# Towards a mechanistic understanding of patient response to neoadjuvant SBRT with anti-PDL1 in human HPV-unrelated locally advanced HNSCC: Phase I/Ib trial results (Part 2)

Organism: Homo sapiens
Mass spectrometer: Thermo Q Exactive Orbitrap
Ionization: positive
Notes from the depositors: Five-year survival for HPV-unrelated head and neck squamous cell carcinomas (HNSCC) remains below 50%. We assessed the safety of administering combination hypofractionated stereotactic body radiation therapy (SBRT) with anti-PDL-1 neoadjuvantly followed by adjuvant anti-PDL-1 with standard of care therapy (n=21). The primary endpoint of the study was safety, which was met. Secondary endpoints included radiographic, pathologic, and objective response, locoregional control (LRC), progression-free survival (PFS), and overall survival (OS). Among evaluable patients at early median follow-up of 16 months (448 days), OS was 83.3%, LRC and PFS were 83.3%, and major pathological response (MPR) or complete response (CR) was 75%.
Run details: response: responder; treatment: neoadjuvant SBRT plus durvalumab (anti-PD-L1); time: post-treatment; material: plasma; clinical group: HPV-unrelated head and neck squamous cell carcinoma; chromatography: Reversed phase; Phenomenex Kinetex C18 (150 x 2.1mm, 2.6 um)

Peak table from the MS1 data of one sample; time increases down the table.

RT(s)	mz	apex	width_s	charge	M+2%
41	813.077	3.0e5	1	-	-
41	194.117	3.0e5	2	-	-
41	373.036	2.7e5	1	-	-
41	200.128	2.5e5	1	-	-
41	219.047	2.4e5	6	-	-
41	69.070	2.3e5	1	-	-
41	111.005	2.3e5	2	-	-
41	570.964	2.2e5	2	-	-
41	88.039	2.1e5	2	-	-
41	162.058	2.0e5	1	-	-
41	162.076	1.9e5	2	-	-
41	218.987	1.8e5	2	-	-
41	654.989	1.7e5	1	-	-
41	263.012	1.4e5	2	-	-
42	324.137	4.8e5	3	-	-
42	442.975	4.8e5	2	-	-
42	750.813	4.5e5	2	-	-
42	241.031	4.2e5	4	-	-
42	743.854	3.1e5	1	-	-
42	763.827	3.0e5	1	-	-
42	152.071	2.4e5	2	-	-
42	325.141	2.3e5	1	-	-
42	637.017	2.3e5	1	-	-
42	156.138	2.2e5	1	-	-
42	131.049	2.1e5	2	-	-
42	173.078	1.9e5	2	-	-
42	462.962	1.7e5	2	-	-
42	415.964	1.7e5	2	-	-
42	213.147	1.3e5	8	-	-
42	103.050	1.3e5	9	-	-
42	703.824	4.6e5	2	-	-
42	287.979	3.6e5	2	-	-
42	463.960	3.2e5	1	-	-
42	423.007	2.9e5	2	-	-
42	772.797	2.9e5	1	-	-
42	527.002	1.9e5	2	-	-
42	114.001	1.6e5	5	-	-
42	481.211	1.4e5	1	-	-
42	455.959	1.4e5	1	-	-
42	124.087	7.6e4	5	-	-
42	289.980	4.8e5	2	-	-
42	745.843	3.9e5	2	-	-
42	135.003	3.9e5	1	-	-
42	778.133	3.7e5	1	-	-
42	800.116	3.3e5	2	-	-
42	818.866	3.3e5	2	-	-
42	673.849	3.0e5	3	-	-
42	733.833	2.3e5	2	-	-
42	689.808	2.3e5	2	-	-
42	291.975	2.2e5	1	-	-
42	217.104	2.1e5	1	-	-
42	332.004	2.1e5	1	-	-
42	278.024	2.0e5	4	-	-
42	554.205	2.0e5	2	-	-
42	496.185	1.9e5	3	-	-
42	261.130	1.7e5	1	-	-
42	181.026	1.6e5	2	-	-
42	114.037	1.5e5	3	-	-
42	602.080	1.3e5	2	-	-
43	90.526	4.9e5	3	-	-
43	227.079	2.3e5	2	-	-
43	301.140	1.4e5	2	-	-
43	97.991	1.2e5	2	-	-
43	307.023	8.6e4	2	-	-
43	167.013	3.6e5	7	-	-
43	638.763	3.0e5	5	-	-
43	417.061	2.7e5	2	-	-
43	872.748	2.7e5	2	-	-
43	439.042	2.4e5	2	-	-
43	552.162	1.5e5	2	-	-
43	176.953	1.2e5	6	-	-
43	717.237	1.1e5	2	-	-
43	654.731	9.6e4	5	-	-
43	175.058	9.3e4	4	-	-
43	316.938	3.5e5	2	-	-
43	79.021	3.1e5	64	-	-
43	608.089	2.5e5	2	-	-
43	174.957	2.5e5	6	-	-
43	716.698	2.2e5	2	-	-
43	138.906	2.0e5	2	-	-
43	164.930	1.9e5	2	-	-
43	191.040	1.9e5	2	-	-
43	274.954	1.8e5	2	-	-
43	261.010	1.7e5	2	-	-
43	140.903	1.4e5	1	-	-
43	96.922	1.3e5	2	-	-
43	838.802	1.1e5	2	-	-
43	395.175	9.1e4	3	-	-
43	492.057	8.8e4	2	-	-
43	191.017	8.2e4	2	-	-
43	281.008	6.5e4	7	-	-
44	430.057	4.4e5	2	-	-
44	142.948	3.5e5	2	-	-
44	452.039	3.1e5	2	-	-
44	336.943	2.7e5	4	-	-
44	410.053	1.6e5	2	-	-
44	318.936	1.4e5	2	-	-
44	432.054	1.4e5	2	-	-
44	454.035	1.3e5	1	-	-
44	467.195	1.3e5	4	-	-
44	156.984	1.1e5	3	-	-
44	743.189	1.1e5	1	-	-
44	167.047	1.1e5	3	-	-
44	124.897	1.0e5	2	-	-
44	126.895	9.5e4	3	-	-
44	718.697	9.4e4	1	-	-
44	756.717	8.8e4	3	-	-
44	217.979	8.7e4	6	-	-
44	509.997	7.4e4	1	-	-
44	314.961	5.9e4	2	-	-
44	198.010	5.5e4	1	-	-
44	171.100	1.3e5	66	-	-
44	483.038	5.7e4	2	-	-
44	85.078	5.7e4	7	-	-
44	243.099	5.7e4	3	-	-
44	114.073	4.4e4	3	-	-
45	107.068	1.5e5	4	-	-
45	655.802	1.3e5	3	-	-
45	191.081	1.2e5	4	-	-
45	322.121	6.7e4	2	-	-
45	118.065	4.7e5	1	-	-
45	140.011	3.1e5	5	-	-
45	211.071	1.5e5	4	-	-
45	673.813	7.8e4	2	-	-
45	148.043	6.0e4	4	-	-
45	852.772	5.6e4	2	-	-
45	318.956	2.5e5	3	-	-
45	712.752	2.3e5	4	-	-
45	192.053	1.5e5	2	-	-
45	448.093	1.4e5	4	-	-
45	391.143	9.1e4	3	-	-
45	295.024	6.0e4	7	-	-
45	249.018	5.2e4	6	-	-
46	139.018	2.1e5	7	-	-
46	138.055	1.4e5	4	-	-
46	75.080	9.9e4	4	-	-
46	844.752	7.5e4	4	-	-
46	644.038	6.5e4	4	-	-
46	466.980	5.5e4	3	-	-
46	148.023	4.4e4	4	-	-
46	215.983	1.0e5	6	-	-
46	111.039	2.7e5	8	-	-
47	177.952	1.8e5	9	-	-
47	348.937	7.8e4	3	-	-
47	168.983	6.8e4	10	-	-
47	282.930	6.4e4	6	-	-
47	334.975	6.3e4	1	-	-
47	717.700	4.5e4	3	-	-
47	75.063	1.7e5	10	-	-
47	306.912	9.9e4	3	-	-
47	174.953	6.0e4	7	-	-
47	676.971	5.7e4	3	-	-
47	218.023	5.7e4	3	-	-
47	199.180	3.8e4	6	-	-
47	763.827	2.4e5	2	-	-
47	687.829	1.8e5	4	-	-
47	313.034	1.3e5	5	-	-
47	166.026	1.1e5	5	-	-
47	304.024	7.5e4	6	-	-
47	256.030	6.3e4	11	-	-
47	257.046	6.0e4	3	-	-
47	527.002	5.4e4	4	-	-
47	863.721	5.2e4	3	-	-
47	240.008	4.1e4	3	-	-
47	318.013	4.1e4	4	-	-
47	298.949	3.7e4	5	-	-
47	132.048	3.6e4	4	-	-
47	216.981	4.5e5	7	-	-
47	463.960	3.3e5	4	-	-
47	643.034	3.0e5	4	-	-
47	423.008	2.9e5	4	-	-
47	172.956	2.7e5	8	-	-
47	462.962	2.5e5	4	-	-
47	131.534	2.2e5	4	-	-
47	181.014	1.8e5	5	-	-
47	122.547	1.7e5	2	-	-
47	218.978	1.6e5	7	-	-
47	322.949	1.4e5	9	-	-
47	621.052	1.3e5	3	-	-
47	333.001	1.2e5	13	-	-
47	157.021	1.2e5	7	-	-
47	213.983	1.2e5	4	-	-
47	455.960	1.1e5	3	-	-
47	654.989	1.1e5	3	-	-
47	132.531	1.1e5	3	-	-
47	431.000	1.1e5	4	-	-
47	210.009	1.0e5	8	-	-
47	623.027	7.9e4	3	-	-
47	109.522	7.0e4	6	-	-
47	637.017	6.9e4	2	-	-
47	835.059	6.4e4	4	-	-
47	231.993	5.6e4	9	-	-
47	497.927	5.4e4	3	-	-
47	187.126	5.1e4	51	-	-
47	297.056	5.1e4	4	-	-
47	324.946	4.9e4	6	-	-
47	95.044	4.8e4	5	-	-
47	171.006	4.8e4	5	-	-
47	75.044	4.4e4	3	-	-
47	162.034	4.3e4	5	-	-
47	189.039	3.9e4	3	-	-
48	331.007	3.9e5	14	-	-
48	262.997	2.4e5	18	-	-
48	94.045	2.4e5	6	-	-
48	272.007	2.2e5	6	-	-
48	172.004	1.9e5	6	-	-
48	99.531	1.7e5	11	-	-
48	495.930	1.4e5	5	-	-
48	460.961	1.2e5	4	-	-
48	108.023	1.0e5	6	-	-
48	388.955	9.1e4	8	-	-
48	130.978	8.2e4	12	-	-
48	307.910	7.2e4	5	-	-
48	183.020	6.6e4	6	-	-
48	227.009	6.5e4	6	-	-
48	232.988	6.3e4	9	-	-
48	283.919	6.3e4	9	-	-
48	701.845	5.5e4	4	-	-
48	130.988	5.2e4	6	-	-
48	155.003	5.0e4	5	-	-
48	141.989	4.9e4	5	-	-
48	319.983	3.8e4	2	-	-
48	111.055	3.4e4	2	-	-
48	140.996	2.4e5	61	-	-
48	450.959	2.0e5	3	-	-
48	134.039	1.9e5	5	-	-
48	99.092	1.3e5	5	-	-
48	169.006	1.2e5	9	-	-
48	135.003	1.2e5	2	-	-
48	329.006	9.1e4	10	-	-
48	689.844	7.9e4	7	-	-
48	264.964	6.8e4	5	-	-
48	277.972	5.5e4	8	-	-
48	134.928	5.4e4	6	-	-
48	196.091	5.1e4	17	-	-
48	261.009	4.9e4	14	-	-
48	153.993	4.4e4	5	-	-
48	561.936	4.4e4	3	-	-
48	165.983	3.6e4	4	-	-
48	117.102	3.2e5	4	-	-
48	113.071	1.5e5	48	-	-
48	464.955	1.5e5	5	-	-
48	106.086	1.4e5	3	-	-
48	127.979	1.1e5	7	-	-
48	89.071	9.8e4	8	-	-
48	124.956	7.7e4	6	-	-
48	237.955	7.0e4	6	-	-
48	342.030	6.5e4	6	-	-
48	129.102	6.3e4	4	-	-
48	387.957	5.7e4	9	-	-
48	110.522	5.3e4	2	-	-
48	131.985	4.9e4	5	-	-
48	90.091	4.6e4	5	-	-
48	79.498	4.3e4	2	-	-
48	233.982	4.0e4	6	-	-
48	102.013	3.8e4	4	-	-
49	145.990	4.6e4	5	-	-
49	181.033	6.8e4	6	-	-
49	145.097	5.5e4	3	-	-
49	107.019	5.3e4	7	-	-
49	140.082	4.9e4	4	-	-
49	184.026	4.7e4	3	-	-
50	301.003	1.1e5	9	-	-
50	180.034	8.6e4	4	-	-
50	183.029	4.6e4	3	-	-
50	299.932	3.7e4	2	-	-
50	281.922	2.0e5	9	-	-
50	96.515	4.5e4	3	-	-
50	186.987	4.2e4	6	-	-
51	159.013	6.8e4	4	-	-
51	106.520	6.5e4	6	-	-
51	199.008	4.9e4	3	-	-
51	315.079	4.2e4	2	-	-
51	167.017	3.8e4	2	-	-
51	116.107	1.8e5	7	-	-
51	307.024	8.7e4	9	-	-
51	359.008	7.7e4	7	-	-
51	226.012	6.8e4	4	-	-
51	92.071	5.3e4	17	-	-
51	72.044	4.9e4	15	-	-
51	321.998	4.3e4	3	-	-
51	229.011	4.2e4	4	-	-
51	285.984	4.1e4	5	-	-
51	240.034	3.6e4	3	-	-
51	319.014	7.3e4	5	-	-
51	79.018	5.5e4	5	-	-
52	325.006	6.3e4	3	-	-
52	109.515	3.6e4	3	-	-
52	179.093	3.4e4	3	-	-
52	159.028	2.6e5	2	-	-
52	510.862	8.0e4	11	-	-
52	349.017	6.1e4	8	-	-
52	145.513	4.6e4	6	-	-
52	474.952	4.4e4	4	-	-
52	351.054	3.4e4	2	-	-
52	133.032	3.0e5	2	-	-
52	308.020	2.3e5	2	-	-
52	763.827	2.2e5	2	-	-
52	750.815	2.0e5	2	-	-
52	123.055	1.6e5	9	-	-
52	125.023	1.6e5	2	-	-
52	138.043	1.6e5	2	-	-
52	229.155	1.5e5	2	-	-
52	134.117	1.0e5	5	-	-
52	538.957	8.2e4	3	-	-
52	535.948	7.8e4	4	-	-
52	98.096	5.6e4	27	-	-
52	207.050	5.3e4	2	-	-
52	347.928	4.6e4	9	-	-
52	458.007	3.7e4	2	-	-
52	333.962	3.1e4	3	-	-
53	402.087	4.9e5	2	1	-
53	795.850	4.8e5	2	1	-
53	293.097	4.4e5	4	1	-
53	393.982	4.3e5	3	1	-
53	634.006	3.5e5	2	1	12
53	238.092	3.1e5	3	-	-
53	123.044	3.1e5	2	-	-
53	68.997	2.8e5	2	-	-
53	615.034	2.8e5	3	1	-
53	633.007	2.7e5	2	-	-
53	433.978	2.2e5	3	1	109
53	469.999	2.2e5	3	1	-
53	631.007	1.9e5	2	-	-
53	211.058	1.9e5	2	-	-
53	192.069	1.9e5	1	-	-
53	96.044	1.8e5	3	-	-
53	171.029	1.8e5	2	-	-
53	621.005	1.8e5	3	1	-
53	451.988	1.6e5	3	-	-
53	87.007	1.5e5	2	-	-
53	114.055	1.5e5	2	-	-
53	143.034	1.4e5	2	-	-
53	374.108	1.4e5	2	-	-
53	655.988	1.3e5	4	1	-
53	415.964	1.3e5	7	-	-
53	148.097	1.3e5	6	-	-
53	152.034	1.2e5	2	-	-
53	115.087	1.2e5	11	-	-
53	180.029	1.2e5	3	-	-
53	427.981	1.2e5	4	-	-
53	280.162	1.2e5	60	-	-
53	651.980	1.2e5	2	1	-
53	446.004	1.2e5	4	-	-
53	629.998	1.1e5	2	-	-
53	132.065	1.1e5	3	-	-
53	201.955	1.0e5	13	-	-
53	202.118	9.9e4	2	-	-
53	488.880	9.7e4	8	-	-
53	199.042	9.3e4	4	-	-
53	599.057	8.5e4	3	-	-
53	152.071	8.2e4	3	-	-
53	526.953	8.1e4	3	-	-
53	135.044	7.7e4	2	-	-
53	189.039	7.5e4	2	-	-
53	647.026	7.4e4	2	-	-
53	322.076	7.4e4	2	-	-
53	539.955	7.3e4	6	-	-
53	234.060	6.7e4	3	-	-
53	446.974	6.7e4	4	-	-
53	233.138	6.3e4	13	-	-
53	245.980	6.1e4	7	-	-
53	162.076	5.8e4	1	-	-
53	536.955	5.7e4	4	-	-
53	235.092	5.4e4	6	-	-
53	354.012	5.1e4	8	-	-
53	295.974	4.8e4	6	-	-
53	119.081	4.4e4	5	-	-
53	192.032	4.3e4	9	-	-
53	538.036	4.3e4	3	-	-
53	686.919	4.2e4	3	-	-
53	169.122	4.1e4	55	-	-
53	118.050	3.4e4	5	-	-
53	158.081	3.2e4	5	-	-
53	542.143	4.5e5	3	1	-
53	505.906	4.2e5	6	1	-
53	212.008	2.7e5	3	-	-
53	328.983	2.6e5	6	1	-
53	335.977	2.1e5	7	-	-
53	305.967	2.0e5	7	-	-
53	661.840	1.5e5	6	-	-
53	269.087	1.5e5	2	-	-
53	426.982	1.4e5	3	-	-
53	459.954	1.3e5	7	-	-
53	119.049	9.7e4	2	-	-
53	338.985	8.6e4	4	-	-
53	220.993	6.8e4	3	-	-
53	205.086	6.4e4	22	-	-
53	293.973	6.0e4	13	-	-
53	255.231	5.1e4	60	-	-
53	490.975	4.9e4	7	-	-
53	127.075	4.5e4	12	-	-
53	128.071	4.2e4	13	-	-
53	304.983	4.2e4	6	-	-
53	235.071	3.9e4	3	-	-
53	118.065	3.5e4	7	-	-
53	473.949	2.3e5	10	-	-
53	475.945	7.9e4	11	-	-
53	87.055	7.2e4	43	-	-
53	354.285	4.6e4	14	-	-
